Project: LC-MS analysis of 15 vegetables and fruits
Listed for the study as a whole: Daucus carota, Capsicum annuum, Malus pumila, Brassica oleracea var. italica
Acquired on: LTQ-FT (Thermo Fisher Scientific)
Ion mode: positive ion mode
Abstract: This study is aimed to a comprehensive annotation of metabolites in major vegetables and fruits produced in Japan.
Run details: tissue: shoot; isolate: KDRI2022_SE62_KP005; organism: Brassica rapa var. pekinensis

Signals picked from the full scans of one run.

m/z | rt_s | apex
477.062 | 2259 | 9.3e3
459.128 | 2259 | 8.7e3
277.118 | 2262 | 4.6e4
470.129 | 2262 | 2.5e4
467.201 | 2262 | 1.8e4
481.134 | 2262 | 1.2e4
394.243 | 2262 | 1.1e4
468.149 | 2262 | 6.5e3
322.131 | 2262 | 4.8e3
650.335 | 2264 | 3.4e4
194.067 | 2264 | 3.2e4
526.250 | 2264 | 2.0e4
458.058 | 2264 | 1.6e4
480.041 | 2264 | 8.2e3
871.144 | 2267 | 5.1e4
489.995 | 2267 | 4.4e4
888.171 | 2267 | 4.0e4
474.031 | 2267 | 3.8e4
808.215 | 2267 | 2.9e4
909.102 | 2267 | 8.9e3
861.139 | 2267 | 7.8e3
931.125 | 2267 | 7.4e3
829.138 | 2267 | 5.8e3
491.059 | 2267 | 5.4e3
912.277 | 2270 | 5.1e4
431.250 | 2270 | 2.4e4
796.212 | 2270 | 2.2e4
859.138 | 2270 | 2.0e4
506.039 | 2270 | 1.6e4
890.173 | 2270 | 1.6e4
515.049 | 2270 | 1.4e4
633.153 | 2270 | 1.4e4
893.201 | 2270 | 1.1e4
476.030 | 2270 | 1.0e4
378.165 | 2270 | 9.8e3
810.212 | 2270 | 7.5e3
454.228 | 2272 | 2.1e4
482.260 | 2272 | 1.9e4
437.201 | 2272 | 1.0e4
359.147 | 2272 | 6.4e3
442.196 | 2272 | 5.4e3
398.107 | 2276 | 3.9e4
305.113 | 2276 | 2.4e4
217.097 | 2276 | 2.2e4
700.283 | 2276 | 1.8e4
424.073 | 2281 | 5.3e4
767.181 | 2281 | 4.3e4
458.126 | 2281 | 2.9e4
519.018 | 2281 | 2.8e4
338.117 | 2281 | 1.8e4
640.162 | 2281 | 1.8e4
182.063 | 2281 | 1.2e4
415.134 | 2281 | 1.1e4
333.155 | 2286 | 3.3e4
462.028 | 2286 | 1.5e4
346.108 | 2286 | 1.2e4
266.233 | 2286 | 5.2e3
959.653 | 2290 | 6.4e3
383.127 | 2294 | 5.4e4
822.188 | 2294 | 3.6e4
287.221 | 2294 | 1.4e4
513.131 | 2301 | 1.5e4
452.034 | 2301 | 1.3e4
387.128 | 2304 | 5.7e4
558.052 | 2304 | 3.6e4
518.036 | 2304 | 1.8e4
670.710 | 2304 | 1.1e4
386.118 | 2304 | 1.1e4
751.772 | 2304 | 1.1e4
991.205 | 2307 | 3.1e4
873.166 | 2307 | 2.7e4
404.149 | 2307 | 2.5e4
1010.063 | 2307 | 2.3e4
979.137 | 2307 | 1.8e4
894.208 | 2307 | 1.7e4
839.164 | 2307 | 1.4e4
576.024 | 2307 | 1.3e4
399.212 | 2307 | 1.0e4
878.441 | 2307 | 5.7e3
995.101 | 2309 | 4.5e4
501.061 | 2309 | 3.5e4
750.201 | 2309 | 3.1e4
381.110 | 2309 | 2.6e4
613.690 | 2309 | 1.8e4
633.167 | 2309 | 1.7e4
549.041 | 2309 | 1.6e4
399.181 | 2309 | 1.6e4
797.227 | 2309 | 1.5e4
959.684 | 2309 | 1.5e4
1127.625 | 2309 | 1.4e4
562.070 | 2309 | 1.4e4
399.058 | 2309 | 1.4e4
478.211 | 2309 | 1.3e4
437.077 | 2309 | 1.2e4
972.166 | 2309 | 1.2e4
1355.270 | 2312 | 6.1e4
532.998 | 2312 | 5.6e4
677.019 | 2312 | 4.4e4
524.136 | 2312 | 4.3e4
931.111 | 2312 | 3.0e4
